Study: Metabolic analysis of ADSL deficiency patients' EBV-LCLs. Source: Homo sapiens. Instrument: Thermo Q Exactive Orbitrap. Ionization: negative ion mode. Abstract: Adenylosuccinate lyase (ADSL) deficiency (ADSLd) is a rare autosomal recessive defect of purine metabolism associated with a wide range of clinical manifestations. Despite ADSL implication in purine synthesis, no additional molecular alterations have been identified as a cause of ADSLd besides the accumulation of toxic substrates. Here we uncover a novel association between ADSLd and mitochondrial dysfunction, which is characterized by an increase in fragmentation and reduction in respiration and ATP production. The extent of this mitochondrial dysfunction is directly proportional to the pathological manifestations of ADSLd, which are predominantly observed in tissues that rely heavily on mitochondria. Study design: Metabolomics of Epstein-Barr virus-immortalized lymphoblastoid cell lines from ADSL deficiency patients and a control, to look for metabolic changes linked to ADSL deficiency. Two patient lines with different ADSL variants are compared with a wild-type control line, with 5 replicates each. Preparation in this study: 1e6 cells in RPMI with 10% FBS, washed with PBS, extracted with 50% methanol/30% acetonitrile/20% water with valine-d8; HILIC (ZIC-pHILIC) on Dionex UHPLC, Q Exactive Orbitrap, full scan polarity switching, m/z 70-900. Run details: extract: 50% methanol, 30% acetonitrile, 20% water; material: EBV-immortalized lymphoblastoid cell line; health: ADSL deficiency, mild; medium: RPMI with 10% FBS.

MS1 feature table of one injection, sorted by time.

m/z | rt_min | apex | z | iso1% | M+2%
163.072 | 4.54 | 9.1e4 | - | - | -
146.040 | 4.54 | 8.9e4 | - | - | -
226.068 | 4.54 | 5.8e4 | - | - | -
271.055 | 4.56 | 4.9e4 | - | - | -
250.037 | 4.58 | 1.3e5 | - | - | -
143.916 | 4.58 | 8.2e4 | - | - | -
73.030 | 4.60 | 4.6e5 | - | - | -
178.072 | 4.60 | 4.4e5 | 1 | 9 | -
116.072 | 4.60 | 4.0e5 | - | - | -
118.051 | 4.60 | 7.2e4 | - | - | -
149.046 | 4.60 | 6.3e4 | - | - | -
185.022 | 4.60 | 6.2e4 | - | - | -
140.035 | 4.60 | 6.0e4 | - | - | -
183.066 | 4.60 | 4.9e4 | - | - | -
130.082 | 4.62 | 7.3e4 | - | - | -
94.977 | 4.62 | 6.3e4 | - | - | -
115.040 | 4.65 | 4.2e5 | - | - | -
124.002 | 4.65 | 1.2e5 | - | - | -
191.056 | 4.65 | 9.1e4 | - | - | -
130.094 | 4.65 | 8.8e4 | - | - | -
155.046 | 4.65 | 8.2e4 | - | - | -
170.079 | 4.67 | 8.7e4 | - | - | -
283.164 | 4.67 | 6.5e4 | - | - | -
125.900 | 4.69 | 2.2e5 | - | - | -
88.049 | 4.69 | 7.7e4 | - | - | -
267.074 | 4.71 | 3.6e5 | - | - | -
304.053 | 4.71 | 2.8e5 | - | - | -
219.186 | 4.71 | 1.2e5 | - | - | -
103.999 | 4.73 | 4.6e5 | - | - | -
214.071 | 4.73 | 9.0e4 | - | - | -
105.936 | 4.75 | 4.2e5 | - | - | -
73.030 | 4.77 | 4.9e5 | - | - | -
275.985 | 4.79 | 1.9e5 | - | - | -
186.997 | 4.79 | 8.4e4 | - | - | -
257.981 | 4.79 | 5.7e4 | - | - | -
176.056 | 4.81 | 3.4e5 | - | - | -
255.983 | 4.81 | 8.4e4 | - | - | -
201.088 | 4.81 | 6.3e4 | - | - | -
219.190 | 4.81 | 5.9e4 | - | - | -
301.121 | 4.81 | 4.9e4 | - | - | -
